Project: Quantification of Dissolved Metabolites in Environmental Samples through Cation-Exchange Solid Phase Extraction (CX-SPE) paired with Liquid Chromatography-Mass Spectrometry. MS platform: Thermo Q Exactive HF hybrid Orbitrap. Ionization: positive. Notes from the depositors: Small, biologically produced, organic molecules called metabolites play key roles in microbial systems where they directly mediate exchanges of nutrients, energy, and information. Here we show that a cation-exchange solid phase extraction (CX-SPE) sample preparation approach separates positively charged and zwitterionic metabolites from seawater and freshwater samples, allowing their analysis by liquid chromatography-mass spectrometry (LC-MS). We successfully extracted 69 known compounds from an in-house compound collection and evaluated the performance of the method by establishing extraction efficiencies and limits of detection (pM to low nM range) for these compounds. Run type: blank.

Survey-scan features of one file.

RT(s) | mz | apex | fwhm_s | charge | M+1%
292 | 78.956 | 2.5e4 | 21 | - | -
292 | 117.103 | 2.1e4 | 13 | - | -
292 | 181.034 | 2.0e4 | 7 | - | -
292 | 244.264 | 1.9e4 | 11 | - | -
292 | 163.087 | 1.6e4 | 13 | - | -
292 | 300.202 | 1.6e4 | 9 | - | -
293 | 84.081 | 2.8e4 | 59 | - | -
293 | 194.129 | 1.9e4 | 6 | - | -
293 | 89.072 | 5.8e4 | 26 | - | -
293 | 161.096 | 2.8e4 | 52 | - | -
293 | 252.138 | 2.2e4 | 17 | - | -
293 | 145.097 | 1.9e4 | 9 | - | -
293 | 135.044 | 1.7e4 | 9 | - | -
293 | 188.129 | 1.7e4 | 15 | - | -
293 | 410.375 | 1.7e4 | 6 | - | -
294 | 442.275 | 4.8e4 | 288 | - | -
294 | 336.326 | 4.3e4 | 150 | - | -
294 | 134.118 | 3.9e4 | 25 | - | -
294 | 121.076 | 2.1e4 | 18 | - | -
295 | 273.089 | 7.4e4 | 22 | - | -
295 | 162.066 | 3.7e4 | 18 | - | -
295 | 150.092 | 2.4e4 | 70 | - | -
295 | 217.107 | 2.1e4 | 31 | - | -
295 | 315.218 | 2.0e4 | 46 | - | -
296 | 126.078 | 2.8e4 | 31 | - | -
296 | 84.045 | 2.2e4 | 40 | - | -
296 | 88.022 | 2.0e4 | 22 | - | -
296 | 111.081 | 1.8e4 | 14 | - | -
297 | 279.159 | 3.4e4 | 229 | - | -
297 | 135.067 | 2.9e4 | 57 | - | -
297 | 140.071 | 2.5e4 | 76 | - | -
297 | 288.145 | 2.3e4 | 25 | - | -
297 | 280.170 | 2.3e4 | 40 | - | -
297 | 328.202 | 2.0e4 | 17 | - | -
297 | 277.155 | 2.0e4 | 53 | - | -
297 | 115.123 | 1.6e4 | 6 | - | -
297 | 337.184 | 1.5e4 | 6 | - | -
298 | 722.511 | 3.6e4 | 119 | - | -
298 | 251.985 | 2.4e4 | 27 | - | -
298 | 439.211 | 2.2e4 | 10 | - | -
298 | 104.108 | 2.2e4 | 26 | - | -
298 | 388.254 | 2.0e4 | 10 | - | -
298 | 191.129 | 1.9e4 | 27 | - | -
298 | 235.913 | 1.9e4 | 16 | - | -
298 | 397.399 | 1.8e4 | 9 | - | -
298 | 126.055 | 1.7e4 | 8 | - | -
299 | 198.186 | 2.7e4 | 172 | - | -
299 | 352.321 | 2.2e4 | 7 | - | -
299 | 110.080 | 2.2e4 | 6 | - | -
299 | 173.071 | 1.9e4 | 11 | - | -
299 | 73.066 | 1.8e4 | 9 | - | -
300 | 277.199 | 4.5e4 | 120 | - | -
300 | 229.199 | 2.7e4 | 246 | - | -
300 | 261.160 | 2.5e4 | 53 | - | -
300 | 148.112 | 2.4e4 | 37 | - | -
300 | 227.184 | 2.1e4 | 20 | - | -
300 | 318.301 | 2.1e4 | 9 | - | -
300 | 94.053 | 2.0e4 | 4 | - | -
300 | 82.053 | 2.0e4 | 38 | - | -
300 | 109.102 | 1.9e4 | 23 | - | -
300 | 308.197 | 1.9e4 | 16 | - | -
300 | 140.143 | 1.7e4 | 6 | - | -
301 | 452.322 | 2.5e4 | 135 | - | -
301 | 370.187 | 2.3e4 | 52 | - | -
301 | 381.239 | 2.3e4 | 16 | - | -
301 | 167.082 | 2.1e4 | 21 | - | -
301 | 422.203 | 2.0e4 | 8 | - | -
301 | 194.129 | 2.0e4 | 6 | - | -
301 | 385.197 | 2.0e4 | 8 | - | -
301 | 358.234 | 2.0e4 | 18 | - | -
301 | 432.281 | 1.7e4 | 8 | - | -
301 | 150.128 | 1.5e4 | 8 | - | -
302 | 394.234 | 4.3e4 | 177 | - | -
302 | 216.067 | 2.0e4 | 21 | - | -
302 | 182.081 | 1.9e4 | 18 | - | -
302 | 406.057 | 1.7e4 | 7 | - | -
302 | 234.186 | 1.6e4 | 6 | - | -
302 | 366.251 | 1.4e4 | 6 | - | -
303 | 256.264 | 2.4e4 | 27 | - | -
303 | 281.150 | 2.4e4 | 60 | - | -
303 | 329.171 | 2.3e4 | 12 | - | -
303 | 218.212 | 2.2e4 | 5 | - | -
303 | 124.112 | 1.8e4 | 9 | - | -
303 | 86.097 | 1.7e4 | 15 | - | -
303 | 202.217 | 1.7e4 | 7 | - | -
303 | 370.234 | 1.6e4 | 18 | - | -
304 | 141.047 | 2.9e4 | 25 | - | -
304 | 132.056 | 2.4e4 | 65 | - | -
304 | 314.180 | 2.3e4 | 52 | - | -
305 | 105.045 | 1.1e5 | 23 | - | -
305 | 154.098 | 7.0e4 | 21 | - | -
305 | 401.248 | 4.4e4 | 197 | - | -
305 | 506.040 | 2.3e4 | 34 | - | -
305 | 155.082 | 1.9e4 | 8 | - | -
305 | 410.184 | 1.8e4 | 13 | - | -
305 | 140.107 | 1.7e4 | 5 | - | -
306 | 100.087 | 2.3e4 | 67 | - | -
306 | 105.074 | 2.1e4 | 47 | - | -
307 | 487.655 | 5.0e4 | 22 | - | -
307 | 297.160 | 3.3e4 | 225 | - | -
307 | 700.098 | 3.2e4 | 16 | - | -
307 | 136.076 | 2.0e4 | 13 | - | -
307 | 225.123 | 1.7e4 | 12 | - | -
308 | 192.945 | 5.5e4 | 15 | - | -
308 | 313.144 | 3.2e4 | 280 | - | -
308 | 212.901 | 2.6e4 | 30 | - | -
308 | 286.202 | 2.5e4 | 8 | - | -
308 | 227.276 | 2.4e4 | 29 | - | -
308 | 95.801 | 2.4e4 | 5 | - | -
308 | 316.321 | 2.2e4 | 8 | - | -
308 | 79.042 | 3.5e4 | 158 | - | -
308 | 123.941 | 2.9e4 | 17 | - | -
308 | 346.025 | 2.7e4 | 14 | - | -
308 | 572.632 | 2.6e4 | 11 | - | -
308 | 741.231 | 2.6e4 | 19 | - | -
308 | 96.290 | 2.4e4 | 10 | - | -
308 | 339.265 | 2.3e4 | 21 | - | -
308 | 393.292 | 1.9e4 | 9 | - | -
309 | 277.922 | 3.2e4 | 14 | - | -
309 | 406.057 | 2.5e4 | 7 | - | -
309 | 897.855 | 2.2e4 | 14 | - | -
309 | 430.020 | 2.1e4 | 49 | - | -
309 | 663.454 | 2.0e4 | 34 | - | -
309 | 244.118 | 2.0e4 | 26 | - | -
309 | 286.176 | 1.9e4 | 6 | - | -
309 | 154.050 | 1.8e4 | 5 | - | -
309 | 84.058 | 1.8e4 | 15 | - | -
309 | 439.211 | 1.8e4 | 7 | - | -
309 | 147.092 | 1.7e4 | 8 | - | -
310 | 146.081 | 4.5e4 | 20 | - | -
310 | 118.117 | 3.9e4 | 22 | - | -
310 | 371.327 | 2.0e4 | 6 | - | -
310 | 218.211 | 1.9e4 | 6 | - | -
310 | 315.218 | 1.7e4 | 7 | - | -
311 | 252.138 | 2.7e4 | 6 | - | -
311 | 240.233 | 2.2e4 | 11 | - | -
311 | 210.185 | 2.2e4 | 6 | - | -
311 | 385.197 | 2.1e4 | 20 | - | -
311 | 273.147 | 2.1e4 | 20 | - | -
311 | 312.041 | 2.0e4 | 10 | - | -
311 | 211.108 | 1.7e4 | 9 | - | -
312 | 615.121 | 7.4e4 | 19 | - | -
312 | 396.395 | 7.1e4 | 172 | - | -
312 | 257.165 | 5.9e4 | 230 | - | -
312 | 223.977 | 5.8e4 | 111 | - | -
312 | 489.011 | 5.2e4 | 19 | - | -
312 | 680.996 | 4.1e4 | 17 | - | -
312 | 148.994 | 3.6e4 | 17 | - | -
312 | 424.599 | 3.0e4 | 16 | - | -
312 | 382.110 | 2.9e4 | 18 | - | -
312 | 391.190 | 2.4e4 | 24 | - | -
312 | 420.006 | 2.3e4 | 16 | - | -
312 | 246.134 | 2.3e4 | 81 | - | -
312 | 371.229 | 2.1e4 | 26 | - | -
312 | 212.165 | 2.0e4 | 20 | - | -
312 | 226.211 | 1.9e4 | 38 | - | -
313 | 313.176 | 1.1e5 | 426 | - | -
313 | 678.997 | 9.7e4 | 18 | - | -
313 | 243.150 | 7.6e4 | 424 | - | -
313 | 233.915 | 2.9e4 | 54 | - | -
313 | 255.207 | 2.1e4 | 69 | - | -
313 | 302.139 | 2.0e4 | 8 | - | -
313 | 235.913 | 1.9e4 | 41 | - | -
313 | 224.092 | 1.7e4 | 12 | - | -
314 | 323.175 | 2.7e4 | 13 | - | -
314 | 258.243 | 2.2e4 | 19 | - | -
314 | 152.071 | 1.9e4 | 10 | - | -
314 | 154.086 | 1.9e4 | 42 | - | -
314 | 240.143 | 1.8e4 | 9 | - | -
315 | 335.029 | 3.0e4 | 19 | - | -
315 | 245.113 | 2.2e4 | 41 | - | -
315 | 536.166 | 1.9e4 | 24 | - | -
315 | 73.066 | 1.6e4 | 13 | - | -
316 | 147.055 | 5.0e4 | 28 | - | -
316 | 112.062 | 3.5e4 | 19 | - | -
316 | 506.040 | 2.3e4 | 26 | - | -
316 | 297.192 | 2.0e4 | 13 | - | -
316 | 134.097 | 1.8e4 | 22 | - | -
316 | 115.051 | 1.8e4 | 18 | - | -
316 | 384.979 | 1.5e4 | 12 | - | -
317 | 120.081 | 5.3e4 | 18 | - | -
317 | 134.090 | 3.0e4 | 16 | - | -
317 | 91.095 | 2.9e4 | 93 | - | -
317 | 244.264 | 2.2e4 | 48 | - | -
317 | 194.129 | 2.0e4 | 11 | - | -
317 | 144.102 | 1.9e4 | 9 | - | -
317 | 436.343 | 1.7e4 | 10 | - | -
318 | 182.081 | 1.6e4 | 10 | - | -
318 | 106.066 | 1.6e4 | 17 | - | -
319 | 135.097 | 9.9e4 | 18 | - | -
319 | 181.102 | 6.1e4 | 20 | - | -
319 | 151.092 | 3.5e4 | 25 | - | -
319 | 366.211 | 3.4e4 | 83 | - | -
319 | 136.103 | 2.3e4 | 8 | - | -
319 | 94.053 | 1.6e4 | 10 | - | -
320 | 166.087 | 6.3e4 | 18 | - | -
320 | 242.285 | 2.1e4 | 12 | - | -
320 | 369.101 | 2.0e4 | 8 | - | -
320 | 344.228 | 1.9e4 | 9 | - | -
320 | 185.129 | 1.7e4 | 6 | - | -
